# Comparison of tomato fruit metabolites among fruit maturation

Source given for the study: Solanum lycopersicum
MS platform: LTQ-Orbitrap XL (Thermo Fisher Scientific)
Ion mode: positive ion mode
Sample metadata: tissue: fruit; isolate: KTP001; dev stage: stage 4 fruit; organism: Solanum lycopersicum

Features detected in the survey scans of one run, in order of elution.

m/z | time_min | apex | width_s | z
169.159 | 20.41 | 3.8e4 | 11 | -
556.260 | 20.41 | 3.7e4 | 9 | -
199.285 | 20.44 | 6.9e4 | 20 | -
685.198 | 20.47 | 4.1e4 | 9 | 1
577.761 | 20.47 | 3.8e4 | 35 | -
841.350 | 20.50 | 2.1e5 | 13 | 1
577.783 | 20.53 | 3.6e4 | 19 | -
195.088 | 20.57 | 2.9e5 | 121 | -
127.039 | 20.57 | 2.8e5 | 70 | -
213.148 | 20.57 | 3.9e4 | 60 | -
577.607 | 20.57 | 3.7e4 | 24 | -
271.154 | 20.57 | 3.5e4 | 49 | -
327.051 | 20.66 | 5.9e4 | 22 | -
325.092 | 20.69 | 6.8e4 | 11 | -
577.664 | 20.69 | 4.3e4 | 11 | -
163.039 | 20.72 | 5.2e4 | 11 | -
108.044 | 20.72 | 3.7e4 | 79 | -
577.639 | 20.72 | 3.7e4 | 33 | -
517.134 | 20.75 | 3.0e5 | 13 | 1
499.123 | 20.75 | 2.1e5 | 13 | 1
199.279 | 20.75 | 5.9e4 | 7 | -
702.260 | 20.75 | 4.5e4 | 11 | -
839.335 | 20.75 | 4.3e4 | 11 | 1
115.039 | 20.78 | 5.3e4 | 15 | -
725.347 | 20.81 | 2.1e5 | 9 | 2
830.454 | 20.81 | 5.7e4 | 6 | 1
1268.592 | 20.81 | 4.9e4 | 7 | 1
327.060 | 20.81 | 4.6e4 | 18 | -
643.312 | 20.84 | 2.1e5 | 9 | 2
457.155 | 20.84 | 2.0e5 | 13 | 1
650.390 | 20.84 | 1.3e5 | 11 | 1
237.187 | 20.84 | 4.9e4 | 203 | -
594.400 | 20.84 | 4.0e4 | 19 | -
241.071 | 20.84 | 3.6e4 | 11 | -
259.081 | 20.84 | 3.5e4 | 13 | -
815.462 | 20.87 | 1.2e5 | 19 | -
327.072 | 20.87 | 5.8e4 | 15 | -
327.082 | 20.94 | 6.4e4 | 17 | -
577.722 | 20.94 | 3.7e4 | 24 | -
199.283 | 20.97 | 7.1e4 | 15 | -
407.191 | 20.97 | 5.5e4 | 11 | -
577.704 | 20.97 | 4.9e4 | 20 | -
433.222 | 20.97 | 4.6e4 | 9 | -
814.459 | 21.00 | 3.1e5 | 19 | -
949.261 | 21.00 | 1.3e5 | 9 | 1
704.276 | 21.00 | 1.2e5 | 9 | 1
209.154 | 21.00 | 9.3e4 | 17 | -
652.405 | 21.00 | 8.0e4 | 15 | -
659.325 | 21.00 | 7.1e4 | 9 | 2
692.313 | 21.00 | 7.0e4 | 9 | -
487.166 | 21.00 | 5.1e4 | 9 | -
151.112 | 21.00 | 4.4e4 | 11 | -
325.092 | 21.03 | 7.7e4 | 11 | -
489.139 | 21.03 | 6.6e4 | 11 | -
235.184 | 21.03 | 5.9e4 | 20 | -
235.176 | 21.03 | 5.1e4 | 32 | -
506.166 | 21.03 | 4.2e4 | 9 | -
199.279 | 21.09 | 6.1e4 | 29 | -
199.276 | 21.15 | 6.2e4 | 13 | -
317.189 | 21.19 | 5.3e4 | 11 | -
235.186 | 21.19 | 3.5e4 | 42 | -
563.786 | 21.25 | 7.9e4 | 12 | 2
839.335 | 21.27 | 1.1e5 | 10 | 1
327.063 | 21.27 | 1.0e5 | 11 | -
625.276 | 21.27 | 7.9e4 | 39 | 1
592.384 | 21.27 | 7.5e4 | 23 | 1
1118.723 | 21.27 | 5.1e4 | 18 | 1
679.297 | 21.27 | 5.0e4 | 10 | -
577.478 | 21.27 | 3.9e4 | 12 | -
442.859 | 21.27 | 3.5e4 | 9 | -
195.123 | 21.27 | 3.5e4 | 7 | -
274.165 | 21.27 | 3.5e4 | 16 | -
1288.617 | 21.27 | 3.4e4 | 9 | 1
810.415 | 21.30 | 2.5e5 | 16 | 2
1050.548 | 21.30 | 2.4e5 | 13 | 1
677.783 | 21.30 | 1.5e5 | 13 | 2
407.733 | 21.30 | 1.4e5 | 13 | 2
814.499 | 21.30 | 6.9e4 | 13 | -
671.290 | 21.30 | 6.3e4 | 13 | -
577.805 | 21.30 | 5.2e4 | 27 | -
431.864 | 21.30 | 4.9e4 | 13 | -
525.286 | 21.30 | 4.9e4 | 15 | -
662.766 | 21.33 | 2.3e5 | 13 | 2
442.180 | 21.33 | 2.2e5 | 13 | 3
488.759 | 21.33 | 2.1e5 | 13 | 2
619.208 | 21.33 | 1.9e5 | 11 | 1
431.530 | 21.33 | 1.4e5 | 10 | -
569.786 | 21.33 | 1.2e5 | 11 | 2
199.286 | 21.33 | 9.2e4 | 6 | -
657.789 | 21.33 | 9.2e4 | 16 | 1
223.060 | 21.33 | 8.5e4 | 13 | -
577.879 | 21.33 | 8.0e4 | 10 | -
327.069 | 21.33 | 7.2e4 | 32 | -
577.983 | 21.33 | 6.7e4 | 8 | -
190.050 | 21.33 | 6.3e4 | 23 | -
190.061 | 21.33 | 6.3e4 | 23 | -
190.068 | 21.33 | 6.0e4 | 23 | -
190.045 | 21.33 | 5.5e4 | 10 | -
141.179 | 21.33 | 5.1e4 | 8 | -
190.037 | 21.33 | 5.0e4 | 18 | -
818.412 | 21.33 | 4.7e4 | 25 | 1
472.247 | 21.33 | 4.6e4 | 39 | -
577.764 | 21.33 | 4.4e4 | 15 | -
190.083 | 21.33 | 4.2e4 | 25 | -
190.097 | 21.33 | 3.5e4 | 21 | -
115.039 | 21.35 | 2.9e5 | 15 | -
473.754 | 21.35 | 2.6e5 | 11 | 2
635.807 | 21.35 | 1.9e5 | 11 | 2
976.511 | 21.35 | 1.6e5 | 10 | 1
645.544 | 21.35 | 9.4e4 | 10 | -
647.786 | 21.35 | 8.1e4 | 13 | 2
847.407 | 21.35 | 7.9e4 | 8 | 3
657.328 | 21.35 | 7.7e4 | 13 | 2
754.425 | 21.35 | 6.5e4 | 6 | 1
271.081 | 21.35 | 6.5e4 | 10 | -
190.054 | 21.35 | 6.3e4 | 18 | -
203.615 | 21.35 | 6.0e4 | 11 | -
190.077 | 21.35 | 5.8e4 | 18 | -
578.077 | 21.35 | 5.7e4 | 6 | -
190.047 | 21.35 | 5.3e4 | 23 | -
654.785 | 21.35 | 5.3e4 | 10 | -
577.931 | 21.35 | 5.0e4 | 10 | -
277.092 | 21.35 | 4.9e4 | 11 | -
577.946 | 21.35 | 4.8e4 | 11 | -
946.501 | 21.35 | 4.7e4 | 13 | 1
481.171 | 21.35 | 4.2e4 | 13 | -
190.086 | 21.35 | 3.6e4 | 25 | -
190.026 | 21.35 | 3.6e4 | 20 | -
190.023 | 21.35 | 3.6e4 | 20 | -
1138.566 | 21.35 | 3.5e4 | 6 | -
436.856 | 21.38 | 3.0e5 | 15 | 3
646.798 | 21.38 | 2.0e5 | 13 | 2
191.143 | 21.38 | 1.4e5 | 11 | -
811.418 | 21.38 | 1.1e5 | 15 | -
1108.554 | 21.38 | 1.1e5 | 11 | 1
872.420 | 21.38 | 1.1e5 | 10 | 2
199.283 | 21.38 | 9.3e4 | 18 | -
670.789 | 21.38 | 9.2e4 | 11 | -
289.092 | 21.38 | 9.1e4 | 11 | -
327.058 | 21.38 | 9.0e4 | 10 | -
133.050 | 21.38 | 8.2e4 | 11 | -
414.337 | 21.38 | 6.1e4 | 10 | -
577.834 | 21.38 | 5.7e4 | 13 | -
190.063 | 21.38 | 5.4e4 | 25 | -
577.780 | 21.38 | 5.3e4 | 38 | -
577.818 | 21.38 | 5.3e4 | 16 | -
577.959 | 21.38 | 5.3e4 | 15 | -
662.262 | 21.38 | 5.1e4 | 13 | -
190.040 | 21.38 | 4.9e4 | 20 | -
190.058 | 21.38 | 4.9e4 | 25 | -
190.080 | 21.38 | 4.8e4 | 20 | -
204.087 | 21.38 | 4.7e4 | 17 | -
190.033 | 21.38 | 4.2e4 | 21 | -
437.859 | 21.38 | 3.8e4 | 15 | -
190.029 | 21.38 | 3.8e4 | 18 | -
574.374 | 21.38 | 3.7e4 | 8 | -
190.090 | 21.38 | 3.7e4 | 21 | -
474.233 | 21.41 | 1.9e5 | 10 | 1
437.525 | 21.41 | 9.6e4 | 13 | -
421.186 | 21.41 | 9.0e4 | 13 | -
658.291 | 21.41 | 7.9e4 | 18 | 2
577.910 | 21.41 | 5.8e4 | 23 | -
190.066 | 21.41 | 5.6e4 | 23 | -
474.757 | 21.41 | 5.4e4 | 10 | -
577.863 | 21.41 | 4.9e4 | 18 | -
432.199 | 21.41 | 4.7e4 | 16 | -
190.072 | 21.41 | 4.5e4 | 23 | -
190.042 | 21.41 | 4.4e4 | 25 | -
577.894 | 21.41 | 4.0e4 | 20 | -
327.074 | 21.43 | 6.1e4 | 21 | -
818.914 | 21.43 | 5.7e4 | 15 | -
577.847 | 21.43 | 5.3e4 | 18 | -
811.920 | 21.43 | 4.2e4 | 23 | -
502.265 | 21.43 | 4.0e4 | 16 | -
273.076 | 21.46 | 2.2e5 | 11 | 1
209.154 | 21.46 | 1.0e5 | 23 | -
412.215 | 21.46 | 7.2e4 | 17 | -
435.128 | 21.46 | 6.9e4 | 11 | -
688.281 | 21.46 | 3.9e4 | 8 | -
171.138 | 21.46 | 3.5e4 | 21 | -
195.088 | 21.54 | 3.0e5 | 24 | -
548.307 | 21.54 | 1.3e5 | 7 | 2
1068.559 | 21.54 | 1.3e5 | 7 | 1
612.411 | 21.54 | 1.0e5 | 9 | 1
199.285 | 21.54 | 7.9e4 | 17 | -
543.296 | 21.54 | 7.3e4 | 7 | 2
444.751 | 21.54 | 6.5e4 | 8 | -
450.358 | 21.54 | 5.2e4 | 10 | -
706.292 | 21.54 | 3.6e4 | 10 | -
577.770 | 21.57 | 4.6e4 | 19 | -
919.251 | 21.66 | 1.8e5 | 9 | 1
177.034 | 21.66 | 4.0e4 | 26 | -
498.255 | 21.69 | 4.1e4 | 9 | -
577.737 | 21.69 | 3.8e4 | 11 | -
158.003 | 21.72 | 3.1e5 | 82 | -
518.223 | 21.72 | 4.4e4 | 18 | -
283.118 | 21.72 | 3.8e4 | 16 | -
577.534 | 21.78 | 3.7e4 | 14 | -
889.240 | 21.81 | 2.4e5 | 10 | 1
327.065 | 21.81 | 5.1e4 | 8 | -
577.676 | 21.81 | 3.6e4 | 16 | -
896.464 | 21.84 | 4.8e4 | 8 | 1
476.249 | 21.86 | 5.8e4 | 14 | -
211.169 | 21.86 | 3.5e4 | 15 | -
459.222 | 21.89 | 1.1e5 | 13 | 1
110.060 | 21.89 | 7.2e4 | 8 | -
655.187 | 21.89 | 7.0e4 | 9 | 1
501.197 | 21.89 | 3.7e4 | 8 | -
199.289 | 21.91 | 5.8e4 | 34 | -
577.781 | 21.91 | 5.3e4 | 12 | -
113.964 | 21.91 | 5.0e4 | 175 | -
577.759 | 21.91 | 4.4e4 | 13 | -
327.066 | 21.94 | 5.2e4 | 9 | -
268.133 | 21.94 | 4.9e4 | 11 | -
577.789 | 21.94 | 4.0e4 | 14 | -
577.819 | 21.94 | 3.7e4 | 12 | -
247.133 | 21.96 | 7.2e4 | 12 | -
149.023 | 21.96 | 4.3e4 | 23 | -
578.015 | 21.96 | 3.4e4 | 5 | -
468.270 | 21.98 | 3.0e5 | 10 | 2
127.039 | 21.98 | 2.9e5 | 10 | 1
482.285 | 21.98 | 7.1e4 | 16 | -
327.084 | 21.98 | 7.0e4 | 11 | -
378.730 | 21.98 | 6.5e4 | 9 | -
470.747 | 22.00 | 1.0e5 | 10 | 2
319.489 | 22.00 | 9.3e4 | 8 | 3
289.092 | 22.00 | 8.8e4 | 10 | -
811.418 | 22.00 | 7.3e4 | 19 | -
229.627 | 22.00 | 6.3e4 | 10 | -
271.081 | 22.00 | 6.2e4 | 14 | -
501.732 | 22.00 | 4.9e4 | 12 | 2
265.143 | 22.00 | 3.7e4 | 22 | -
190.045 | 22.00 | 3.6e4 | 48 | -
457.068 | 22.00 | 3.6e4 | 14 | -
190.031 | 22.00 | 3.6e4 | 34 | -
818.914 | 22.00 | 3.5e4 | 25 | -
327.077 | 22.02 | 1.1e5 | 15 | -
521.129 | 22.02 | 9.3e4 | 9 | 1
199.293 | 22.02 | 7.6e4 | 38 | -
577.718 | 22.02 | 6.0e4 | 10 | 3
577.625 | 22.02 | 4.9e4 | 9 | -
190.057 | 22.02 | 4.8e4 | 24 | -
190.050 | 22.02 | 4.5e4 | 29 | -
190.071 | 22.02 | 4.4e4 | 29 | -
577.736 | 22.02 | 4.4e4 | 13 | -
190.053 | 22.02 | 4.3e4 | 47 | -
199.301 | 22.02 | 4.1e4 | 16 | -
190.042 | 22.02 | 4.1e4 | 43 | -
198.487 | 22.02 | 3.4e4 | 12 | -
577.691 | 22.04 | 5.1e4 | 8 | -
482.787 | 22.04 | 4.9e4 | 15 | -
486.716 | 22.04 | 4.3e4 | 13 | -
487.166 | 22.04 | 3.6e4 | 18 | -
327.090 | 22.06 | 5.0e4 | 4 | -
127.039 | 22.09 | 2.7e5 | 243 | -
577.706 | 22.11 | 7.7e4 | 11 | -
577.848 | 22.11 | 4.1e4 | 31 | -
577.886 | 22.23 | 4.9e4 | 8 | -
327.082 | 22.26 | 6.5e4 | 7 | -
577.865 | 22.26 | 5.9e4 | 8 | -
436.342 | 22.26 | 4.4e4 | 42 | -
295.102 | 22.29 | 2.8e5 | 12 | 1
542.288 | 22.29 | 2.1e5 | 9 | 2
448.342 | 22.29 | 1.8e5 | 9 | 1
435.128 | 22.29 | 1.7e5 | 10 | 1
457.155 | 22.29 | 1.3e5 | 9 | -
510.254 | 22.29 | 4.6e4 | 10 | -
327.077 | 22.29 | 4.2e4 | 14 | -
577.937 | 22.29 | 3.6e4 | 33 | -
1066.543 | 22.29 | 3.6e4 | 9 | 1
147.044 | 22.29 | 3.5e4 | 17 | -
577.901 | 22.32 | 4.3e4 | 13 | -
679.297 | 22.38 | 2.9e5 | 13 | 1
578.162 | 22.38 | 3.6e4 | 20 | -
781.329 | 22.44 | 8.9e4 | 16 | 1
578.034 | 22.44 | 3.8e4 | 15 | -
888.495 | 22.47 | 7.0e4 | 11 | 1
578.287 | 22.50 | 3.4e4 | 20 | -
199.295 | 22.56 | 5.9e4 | 11 | -
195.088 | 22.62 | 3.0e5 | 34 | -
199.297 | 22.62 | 6.7e4 | 9 | -
327.072 | 22.62 | 6.5e4 | 20 | -
607.265 | 22.62 | 5.4e4 | 147 | -
577.947 | 22.62 | 4.3e4 | 17 | -
726.318 | 22.65 | 5.2e4 | 11 | 1
235.176 | 22.68 | 6.1e4 | 21 | -
578.121 | 22.68 | 3.8e4 | 15 | -
199.292 | 22.72 | 6.4e4 | 8 | -
577.958 | 22.72 | 5.0e4 | 33 | -
327.076 | 22.72 | 4.8e4 | 8 | -
556.260 | 22.72 | 4.5e4 | 17 | -
577.977 | 22.78 | 4.4e4 | 9 | -
213.149 | 22.78 | 4.3e4 | 78 | -
289.071 | 22.81 | 1.1e5 | 13 | -
577.894 | 22.90 | 4.3e4 | 31 | -
951.480 | 22.93 | 3.8e4 | 11 | 1
578.029 | 22.97 | 5.3e4 | 13 | -
578.013 | 22.97 | 5.0e4 | 14 | -
577.994 | 22.97 | 3.7e4 | 25 | -
295.102 | 23.02 | 1.4e5 | 12 | -
563.294 | 23.02 | 1.1e5 | 8 | 2
1108.554 | 23.02 | 9.9e4 | 10 | 1
490.353 | 23.02 | 7.5e4 | 10 | -
325.113 | 23.02 | 6.8e4 | 14 | -
235.184 | 23.02 | 5.9e4 | 34 | -
457.155 | 23.02 | 5.5e4 | 12 | -
274.201 | 23.02 | 3.6e4 | 48 | -
577.829 | 23.05 | 3.9e4 | 8 | -
577.792 | 23.05 | 3.9e4 | 10 | -
679.262 | 23.16 | 6.6e4 | 17 | 1
130.526 | 23.19 | 4.0e4 | 7 | -
577.912 | 23.19 | 3.5e4 | 47 | -
693.277 | 23.24 | 1.4e5 | 12 | 1
334.222 | 23.24 | 5.0e4 | 59 | -
544.239 | 23.24 | 3.8e4 | 14 | -
466.265 | 23.27 | 1.2e5 | 12 | 1
177.055 | 23.27 | 6.5e4 | 12 | -
659.271 | 23.27 | 6.1e4 | 10 | 1
577.774 | 23.27 | 4.2e4 | 17 | -
578.405 | 23.33 | 4.6e4 | 12 | -
323.149 | 23.45 | 6.1e4 | 16 | -
199.301 | 23.45 | 4.3e4 | 6 | -
923.282 | 23.48 | 7.6e4 | 9 | 1
327.071 | 23.48 | 5.5e4 | 32 | -
359.170 | 23.51 | 1.0e5 | 15 | 1
341.160 | 23.51 | 6.0e4 | 18 | -
327.065 | 23.51 | 5.9e4 | 8 | -
847.229 | 23.51 | 4.6e4 | 11 | 1
297.170 | 23.54 | 4.1e4 | 20 | -
199.298 | 23.58 | 8.1e4 | 48 | -
636.411 | 23.61 | 1.3e5 | 13 | 1
295.102 | 23.61 | 6.3e4 | 15 | -
327.078 | 23.61 | 5.9e4 | 8 | -
474.358 | 23.64 | 4.1e4 | 9 | -
555.296 | 23.64 | 4.0e4 | 9 | 2
937.501 | 23.67 | 7.6e4 | 11 | 1
199.299 | 23.67 | 6.7e4 | 9 | -
1046.554 | 23.70 | 3.5e4 | 9 | -
577.717 | 23.70 | 3.4e4 | 17 | -
638.281 | 23.76 | 6.5e4 | 11 | -
577.812 | 23.76 | 3.9e4 | 30 | -
342.134 | 23.79 | 2.9e5 | 11 | 1
577.844 | 23.79 | 3.5e4 | 74 | -
304.158 | 23.82 | 9.0e4 | 13 | -
199.295 | 23.86 | 3.9e4 | 57 | -
1003.382 | 23.89 | 4.2e4 | 13 | 1
199.299 | 23.92 | 7.2e4 | 13 | -
605.293 | 23.98 | 4.2e4 | 13 | -
344.149 | 24.01 | 2.2e5 | 13 | 1
327.054 | 24.04 | 5.7e4 | 17 | -
235.175 | 24.13 | 4.7e4 | 33 | -
235.184 | 24.19 | 6.1e4 | 37 | -
577.831 | 24.19 | 4.5e4 | 9 | -
577.569 | 24.29 | 3.5e4 | 11 | -
327.072 | 24.38 | 3.8e4 | 7 | -
331.205 | 24.41 | 2.9e5 | 11 | -
577.762 | 24.41 | 3.7e4 | 24 | -
235.176 | 24.44 | 3.8e4 | 31 | -
195.088 | 24.47 | 2.7e5 | 113 | -
327.064 | 24.47 | 4.7e4 | 17 | -
577.735 | 24.47 | 4.6e4 | 13 | -
659.271 | 24.50 | 2.1e5 | 11 | 1
577.695 | 24.50 | 3.5e4 | 55 | -
158.003 | 24.53 | 3.0e5 | 137 | -
327.040 | 24.53 | 4.7e4 | 37 | -
126.055 | 24.56 | 1.0e5 | 74 | -
110.060 | 24.56 | 9.1e4 | 20 | -
327.056 | 24.56 | 6.2e4 | 31 | -
577.629 | 24.62 | 3.9e4 | 13 | -
316.212 | 24.62 | 3.4e4 | 46 | -
199.296 | 24.65 | 8.0e4 | 17 | -
290.196 | 24.65 | 5.6e4 | 223 | -
577.777 | 24.65 | 4.6e4 | 13 | -
577.673 | 24.65 | 3.9e4 | 31 | -
130.008 | 24.81 | 4.2e4 | 126 | -
195.088 | 24.84 | 2.4e5 | 26 | -
201.112 | 24.84 | 3.8e4 | 37 | -
327.027 | 24.87 | 5.7e4 | 9 | -
327.033 | 24.96 | 4.7e4 | 15 | -
327.045 | 25.03 | 4.9e4 | 41 | -
199.298 | 25.06 | 6.2e4 | 9 | -
577.876 | 25.06 | 3.6e4 | 13 | -
577.777 | 25.06 | 3.4e4 | 19 | -
577.699 | 25.09 | 4.0e4 | 20 | -
327.064 | 25.12 | 6.0e4 | 11 | -
205.143 | 25.12 | 5.7e4 | 13 | -
388.175 | 25.12 | 5.3e4 | 11 | -
576.389 | 25.21 | 1.2e5 | 11 | 1
1032.538 | 25.24 | 8.5e4 | 11 | 1
525.286 | 25.24 | 4.5e4 | 9 | 2
478.265 | 25.37 | 7.0e4 | 15 | -
818.413 | 25.37 | 4.9e4 | 15 | 2
243.123 | 25.37 | 4.4e4 | 63 | -
578.172 | 25.37 | 3.6e4 | 22 | -
443.228 | 25.40 | 9.8e4 | 15 | 1
199.295 | 25.40 | 7.6e4 | 65 | -
371.316 | 25.40 | 6.9e4 | 570 | -
327.063 | 25.40 | 6.0e4 | 13 | -
229.143 | 25.40 | 5.4e4 | 43 | -
758.380 | 25.40 | 4.2e4 | 15 | -
